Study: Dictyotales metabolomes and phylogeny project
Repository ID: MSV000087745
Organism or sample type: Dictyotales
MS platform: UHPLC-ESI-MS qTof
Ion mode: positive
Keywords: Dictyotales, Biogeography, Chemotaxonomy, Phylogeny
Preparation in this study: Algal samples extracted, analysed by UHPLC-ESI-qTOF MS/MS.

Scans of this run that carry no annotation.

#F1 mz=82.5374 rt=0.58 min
tall [above 30% of base peak] | 58.9967; 71.0296; 71.9494; 77.0085
medium [5-30%] | 55.9333; 56.9653; 58.9599; 78.0073; 79.0056; 81.0292

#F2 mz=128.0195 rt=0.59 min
tall [above 30% of base peak] | 118.0350; 123.0137
medium [5-30%] | 100.0239; 105.0048; 124.0146; 125.0137
short [below 5%] | 119.0347

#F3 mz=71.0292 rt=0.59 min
tall [above 30% of base peak] | 58.9969; 68.5265; 71.0285
medium [5-30%] | 49.9890; 53.2176; 56.0709; 59.3632; 62.0242; 68.9934

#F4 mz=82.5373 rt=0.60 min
tall [above 30% of base peak] | 58.9978; 71.0291; 72.0278; 77.0086; 79.0058; 80.0363
medium [5-30%] | 59.9986; 60.9963; 76.9799; 81.0358

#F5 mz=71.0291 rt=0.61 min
tall [above 30% of base peak] | 58.9975; 68.5261; 71.0290
medium [5-30%] | 49.9874; 59.5210; 62.0257; 67.9982
short [below 5%] | 59.0265; 68.9948

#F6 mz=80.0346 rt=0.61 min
tall [above 30% of base peak] | 77.0080
medium [5-30%] | 54.0369; 58.9981; 71.0283; 80.0336

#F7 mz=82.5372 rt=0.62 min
tall [above 30% of base peak] | 58.9972; 71.0292; 77.0087; 80.0339
medium [5-30%] | 56.0493; 59.9981; 72.0285; 78.0102; 79.0067; 81.0298

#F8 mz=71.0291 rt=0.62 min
tall [above 30% of base peak] | 58.9975; 68.5259; 71.0289
medium [5-30%] | 46.4471; 49.8862; 49.9883; 57.2749; 60.8899; 67.9989; 68.9933

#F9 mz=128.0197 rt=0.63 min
tall [above 30% of base peak] | 118.0347; 123.0139
medium [5-30%] | 100.0240; 105.0031; 124.0146; 125.0115

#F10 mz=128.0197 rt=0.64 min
tall [above 30% of base peak] | 118.0347; 123.0137
medium [5-30%] | 105.0034; 124.0150; 125.0117

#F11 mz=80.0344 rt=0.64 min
tall [above 30% of base peak] | 77.0078
medium [5-30%] | 49.9881; 58.9977; 69.0308; 71.0295; 72.0295

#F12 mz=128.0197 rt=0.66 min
tall [above 30% of base peak] | 118.0346; 123.0138
medium [5-30%] | 105.0032; 124.0148; 125.0113

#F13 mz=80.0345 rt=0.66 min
tall [above 30% of base peak] | 58.9983; 71.0290; 77.0091; 80.0342

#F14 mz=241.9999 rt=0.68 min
tall [above 30% of base peak] | 162.9936; 218.9831
medium [5-30%] | 153.0088; 163.9936; 164.9905; 190.9886; 191.9884; 219.9843; 220.9824
short [below 5%] | 181.0043

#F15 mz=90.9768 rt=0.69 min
tall [above 30% of base peak] | 58.9975; 77.0091
medium [5-30%] | 47.0189; 72.0786; 78.0109

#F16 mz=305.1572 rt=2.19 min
tall [above 30% of base peak] | 305.1575
medium [5-30%] | 160.9579; 200.9333; 202.9493; 221.1961; 226.9015; 263.9125; 263.9291; 286.9349; 287.1959

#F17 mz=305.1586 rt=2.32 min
tall [above 30% of base peak] | 305.1575
medium [5-30%] | 92.9009; 118.9698; 133.1043; 135.1256; 190.1319; 193.9977; 209.8758; 230.9202; 264.9030

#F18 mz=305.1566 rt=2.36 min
tall [above 30% of base peak] | 305.1587
medium [5-30%] | 109.1017; 113.9656; 160.0410; 179.0401; 182.9871; 227.1539; 253.8215; 263.9161; 286.2227

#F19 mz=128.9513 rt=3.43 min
tall [above 30% of base peak] | 55.9346; 97.0069
medium [5-30%] | 78.9967; 82.0665; 85.0060; 100.0734; 116.9656; 117.9552; 125.9575; 125.9631

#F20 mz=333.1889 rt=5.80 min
tall [above 30% of base peak] | 333.1883
medium [5-30%] | 138.0667; 162.1160; 176.9721; 186.1261; 236.8906; 275.0977; 303.8372; 331.1568; 331.2078

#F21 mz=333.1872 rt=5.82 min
tall [above 30% of base peak] | 333.1908
medium [5-30%] | 100.1105; 142.0953; 149.0154; 163.1186; 209.0076; 243.1065; 270.1005; 299.8577; 318.0946

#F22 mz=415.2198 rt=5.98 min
tall [above 30% of base peak] | 219.0996
medium [5-30%] | 220.1036; 237.1114

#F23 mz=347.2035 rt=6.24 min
tall [above 30% of base peak] | 347.2029
medium [5-30%] | 95.0601; 137.0948; 161.0954; 202.1279; 219.1059; 251.0929; 262.0887; 323.0082; 328.7307

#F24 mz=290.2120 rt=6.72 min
tall [above 30% of base peak] | 290.2116
medium [5-30%] | 96.0886; 122.0804; 133.0630; 138.1038; 143.0899; 172.0940; 232.1711; 260.1656; 262.2148

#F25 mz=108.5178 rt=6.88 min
tall [above 30% of base peak] | 87.0041; 96.0096
medium [5-30%] | 72.9368; 86.0079; 90.9484; 92.9489; 97.0084; 97.1238; 99.9477; 106.9380

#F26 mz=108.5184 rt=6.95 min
tall [above 30% of base peak] | 87.0046
medium [5-30%] | 59.9344; 60.0462; 72.9375; 73.9387; 90.9485; 94.0282; 96.0104; 97.0088; 97.9527

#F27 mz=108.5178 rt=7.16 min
tall [above 30% of base peak] | 87.0042; 90.9476; 96.0097; 97.0090
medium [5-30%] | 55.0543; 95.0115; 97.0263; 98.9395; 98.9630; 99.9483

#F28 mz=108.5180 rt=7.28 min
tall [above 30% of base peak] | 87.0047; 90.9484; 96.0088
medium [5-30%] | 74.9396; 83.0583; 88.0048; 97.0094; 97.9332; 99.0138; 105.0132

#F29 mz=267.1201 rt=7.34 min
tall [above 30% of base peak] | 267.1224
medium [5-30%] | 55.0538; 81.0679; 113.0564; 121.1112; 181.0994; 189.1245; 203.9456; 234.1039; 265.1472

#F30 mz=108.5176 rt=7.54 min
tall [above 30% of base peak] | 87.0039; 90.9463; 96.0085
medium [5-30%] | 56.9641; 68.9923; 72.9358; 84.0176; 88.0455; 99.9481; 106.0181

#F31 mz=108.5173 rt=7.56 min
tall [above 30% of base peak] | 87.0037; 96.0086
medium [5-30%] | 56.9623; 72.9365; 90.9479; 93.9505; 97.0094; 99.9514; 101.9486; 106.9662

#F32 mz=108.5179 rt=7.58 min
tall [above 30% of base peak] | 87.0038; 96.0089
medium [5-30%] | 67.0532; 72.9363; 81.9375; 90.9482; 97.0133; 97.9934; 99.9473; 106.0147

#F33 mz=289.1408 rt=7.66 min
tall [above 30% of base peak] | 155.0709; 289.1365
medium [5-30%] | 81.0738; 91.0551; 111.0796; 157.0088; 157.1017; 166.9850; 207.1150; 229.1275

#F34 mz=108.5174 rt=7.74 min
tall [above 30% of base peak] | 87.0044; 90.9472; 96.0100
medium [5-30%] | 55.0421; 55.9348; 57.9352; 84.9445; 96.1004; 99.9474; 106.0149

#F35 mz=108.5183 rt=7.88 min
tall [above 30% of base peak] | 72.9362; 87.0046; 96.0093
medium [5-30%] | 87.0984; 89.9401; 97.0105; 99.9461; 105.0051; 105.0195; 106.9624

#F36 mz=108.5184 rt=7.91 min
tall [above 30% of base peak] | 81.9383; 87.0038; 90.9454; 97.0092
medium [5-30%] | 77.9983; 79.0572; 88.0068; 96.0079; 105.9376; 106.0151

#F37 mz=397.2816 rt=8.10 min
tall [above 30% of base peak] | 171.1503; 199.1440; 298.2104
medium [5-30%] | 72.0811; 161.1056; 172.1509; 172.1613; 200.1460; 298.2209; 299.2277

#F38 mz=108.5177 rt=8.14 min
tall [above 30% of base peak] | 87.0041; 90.9478; 97.0098; 99.9490
medium [5-30%] | 55.9341; 56.9668; 70.9413; 86.0071; 96.0097; 106.0130

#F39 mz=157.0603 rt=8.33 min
tall [above 30% of base peak] | 90.9464; 97.0068; 108.9587; 125.0055; 125.9670; 143.0454; 144.9710; 146.9609; 157.0637
medium [5-30%] | 102.0910

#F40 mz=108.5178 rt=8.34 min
tall [above 30% of base peak] | 87.0047
medium [5-30%] | 54.9394; 57.9317; 72.9374; 86.0060; 90.9472; 93.9584; 96.0095; 97.0117; 106.0146

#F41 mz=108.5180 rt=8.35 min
tall [above 30% of base peak] | 87.0044; 96.0104
medium [5-30%] | 55.9344; 87.0608; 88.9564; 90.9468; 97.0078; 97.0127; 99.9489; 106.0150

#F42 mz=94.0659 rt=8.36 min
tall [above 30% of base peak] | 94.0651
medium [5-30%] | 67.0540; 82.9368; 83.0153; 92.0552
short [below 5%] | 51.0238; 53.0387; 78.0330; 82.0126; 83.0395

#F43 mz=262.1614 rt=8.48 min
tall [above 30% of base peak] | 91.0546; 203.1251
medium [5-30%] | 79.0211; 84.9593; 95.0163; 117.0710; 180.0177; 204.1305; 205.1260; 219.1230

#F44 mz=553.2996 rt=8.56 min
tall [above 30% of base peak] | 553.2993
medium [5-30%] | 185.0429; 201.0359; 201.1621; 260.0869; 331.0961; 413.2064; 423.2513; 474.3408; 536.3095

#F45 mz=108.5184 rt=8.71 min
tall [above 30% of base peak] | 87.0044; 96.0109; 97.0092
medium [5-30%] | 85.0051; 86.0064; 88.0067; 90.9476; 99.9503; 106.0149; 106.9621

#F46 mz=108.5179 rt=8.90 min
tall [above 30% of base peak] | 87.0043; 90.9476; 97.0093; 106.0158
medium [5-30%] | 56.9646; 77.9967; 81.9372; 92.9477; 96.0093; 99.9469

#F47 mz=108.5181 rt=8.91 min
tall [above 30% of base peak] | 87.0042; 96.0099; 97.0096; 106.0150
medium [5-30%] | 56.9648; 72.9380; 87.0257; 90.9479; 99.9477; 99.9553

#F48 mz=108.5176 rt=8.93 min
tall [above 30% of base peak] | 87.0043; 97.0094
medium [5-30%] | 53.9388; 57.9354; 67.9196; 72.9378; 88.0028; 90.9496; 96.0092; 106.0152

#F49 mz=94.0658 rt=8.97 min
tall [above 30% of base peak] | 94.0658
medium [5-30%] | 53.0383; 77.0084; 77.0381; 78.0338; 82.0270
short [below 5%] | 50.0171; 83.0174; 91.0010; 92.0484

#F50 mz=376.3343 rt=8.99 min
tall [above 30% of base peak] | 95.0604; 112.0876; 376.3362
medium [5-30%] | 96.0646; 320.8428
short [below 5%] | 221.1402; 374.3167

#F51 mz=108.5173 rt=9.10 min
tall [above 30% of base peak] | 55.9352; 87.0034; 96.0090; 99.9463; 106.0147
medium [5-30%] | 53.0379; 56.9650; 90.9508; 97.0090; 97.9938

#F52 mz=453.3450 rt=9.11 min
tall [above 30% of base peak] | 86.0961; 199.1806; 227.1738; 340.2598
medium [5-30%] | 199.0706; 200.1839; 228.1850; 311.2692; 326.2276; 341.2578

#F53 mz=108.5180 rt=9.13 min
tall [above 30% of base peak] | 87.0043; 96.0091; 97.0097
medium [5-30%] | 57.9332; 72.9360; 84.0023; 90.9466; 99.9455; 101.9554; 106.0154

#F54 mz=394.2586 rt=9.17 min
tall [above 30% of base peak] | 194.1028; 244.1250; 258.1345; 259.1417; 394.2585
medium [5-30%] | 179.0852; 211.0869; 220.1296; 243.0605; 258.1513

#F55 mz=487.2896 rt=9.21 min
tall [above 30% of base peak] | 487.2893
short [below 5%] | 141.0564; 145.0497; 185.0429; 185.0508; 220.1119; 289.1544; 305.2670; 331.1428; 357.2949

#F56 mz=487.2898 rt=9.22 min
tall [above 30% of base peak] | 487.2885
short [below 5%] | 91.0443; 105.0726; 112.0450; 203.1915; 208.1872; 292.1441; 305.1754; 325.2439; 474.3929

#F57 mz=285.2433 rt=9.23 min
tall [above 30% of base peak] | 95.0870; 99.0830; 108.9569; 202.9115; 210.9237; 221.0046; 243.2267; 249.9244; 268.0917; 285.2396

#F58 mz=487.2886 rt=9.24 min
tall [above 30% of base peak] | 487.2883
short [below 5%] | 171.0647; 184.0677; 185.0396; 201.1754; 213.2047; 325.1483; 367.2702; 401.2469; 420.9620

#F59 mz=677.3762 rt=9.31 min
tall [above 30% of base peak] | 677.3762
medium [5-30%] | 347.1720; 515.3198
short [below 5%] | 213.0424; 228.0804; 295.0507; 305.2743; 314.2738; 331.2904; 516.3039

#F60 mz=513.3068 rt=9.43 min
tall [above 30% of base peak] | 513.3023
short [below 5%] | 141.0599; 149.1000; 171.0237; 259.0772; 261.2254; 351.2507; 351.2729; 465.4825; 471.0739
